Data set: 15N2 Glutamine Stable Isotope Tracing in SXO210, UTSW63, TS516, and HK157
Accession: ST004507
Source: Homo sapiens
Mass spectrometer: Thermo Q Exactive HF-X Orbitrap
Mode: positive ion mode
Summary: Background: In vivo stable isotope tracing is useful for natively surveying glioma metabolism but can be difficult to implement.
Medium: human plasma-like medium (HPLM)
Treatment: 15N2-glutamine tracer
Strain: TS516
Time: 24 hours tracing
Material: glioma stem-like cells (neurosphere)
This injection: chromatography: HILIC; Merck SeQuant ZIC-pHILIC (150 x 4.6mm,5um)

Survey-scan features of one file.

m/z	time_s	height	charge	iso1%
216.014	459	3.2e5	-	-
90.057	459	2.8e5	-	-
74.097	459	1.4e5	-	-
90.059	459	5.3e4	-	-
97.039	459	4.7e4	-	-
194.032	460	8.0e4	-	-
88.021	460	4.0e4	-	-
118.108	461	3.2e5	-	-
134.018	461	1.8e5	-	-
114.893	461	1.4e5	-	-
212.838	461	1.2e5	-	-
203.052	461	1.1e5	-	-
304.742	461	9.8e4	-	-
331.044	461	9.2e4	-	-
322.999	461	5.6e4	-	-
82.945	462	3.0e5	-	-
198.097	462	2.2e5	-	-
272.794	462	1.3e5	-	-
205.081	462	1.1e5	-	-
93.044	462	8.8e4	-	-
88.050	462	8.3e4	-	-
170.854	462	8.2e4	-	-
157.073	462	7.6e4	-	-
106.086	462	7.2e4	-	-
210.079	462	6.9e4	-	-
79.989	462	6.7e4	-	-
257.136	462	5.9e4	-	-
96.044	462	3.3e4	-	-
111.091	462	2.7e4	-	-
711.067	463	3.5e5	-	-
292.101	463	3.1e5	-	-
132.065	463	1.3e5	-	-
302.070	463	1.3e5	-	-
177.043	463	1.1e5	-	-
180.086	463	1.1e5	-	-
709.069	463	1.1e5	-	-
319.847	463	7.3e4	-	-
235.092	463	7.1e4	-	-
144.982	463	6.4e4	-	-
188.091	463	6.2e4	-	-
112.022	463	5.4e4	-	-
231.061	465	3.4e5	-	-
715.061	465	3.1e5	-	-
116.070	465	2.9e5	-	-
717.057	465	2.2e5	-	-
162.112	465	1.0e5	-	-
259.891	465	1.0e5	-	-
144.065	465	9.7e4	-	-
162.076	465	7.7e4	-	-
361.832	465	7.6e4	-	-
332.561	466	3.3e5	-	-
390.913	466	2.3e5	-	-
308.089	466	1.9e5	-	-
85.028	466	1.7e5	-	-
108.011	466	1.6e5	-	-
227.943	466	1.5e5	-	-
374.940	466	1.5e5	-	-
301.876	466	1.5e5	-	-
76.039	466	1.4e5	-	-
315.078	466	1.4e5	-	-
245.914	466	1.3e5	-	-
112.050	466	1.1e5	-	-
392.910	466	1.0e5	-	-
303.873	466	9.0e4	-	-
127.020	466	6.6e4	-	-
88.063	466	5.3e4	-	-
143.048	467	3.1e5	-	-
269.127	467	3.0e5	-	-
495.925	467	3.0e5	-	-
420.013	467	3.0e5	-	-
463.977	467	2.9e5	-	-
243.917	467	2.5e5	-	-
398.031	467	2.5e5	-	-
364.903	467	2.4e5	-	-
167.048	467	2.2e5	-	-
435.987	467	2.1e5	-	-
457.969	467	2.0e5	-	-
626.946	467	2.0e5	-	-
381.078	467	1.6e5	-	-
406.887	467	1.5e5	-	-
129.065	467	1.5e5	-	-
294.999	467	1.5e5	-	-
146.092	467	1.1e5	-	-
385.151	467	1.0e5	-	-
332.094	467	9.2e4	-	-
290.110	467	8.7e4	-	-
359.834	467	7.6e4	-	-
138.066	467	7.5e4	-	-
261.889	467	7.1e4	-	-
126.970	468	7.3e4	-	-
171.981	468	6.2e4	-	-
316.054	469	3.2e5	-	-
522.060	469	2.5e5	-	-
506.087	469	1.8e5	-	-
542.066	469	1.8e5	-	-
147.069	469	1.4e5	-	-
128.070	469	6.5e4	-	-
93.021	469	6.2e4	-	-
702.069	470	2.7e5	1	27
82.065	470	9.3e4	-	-
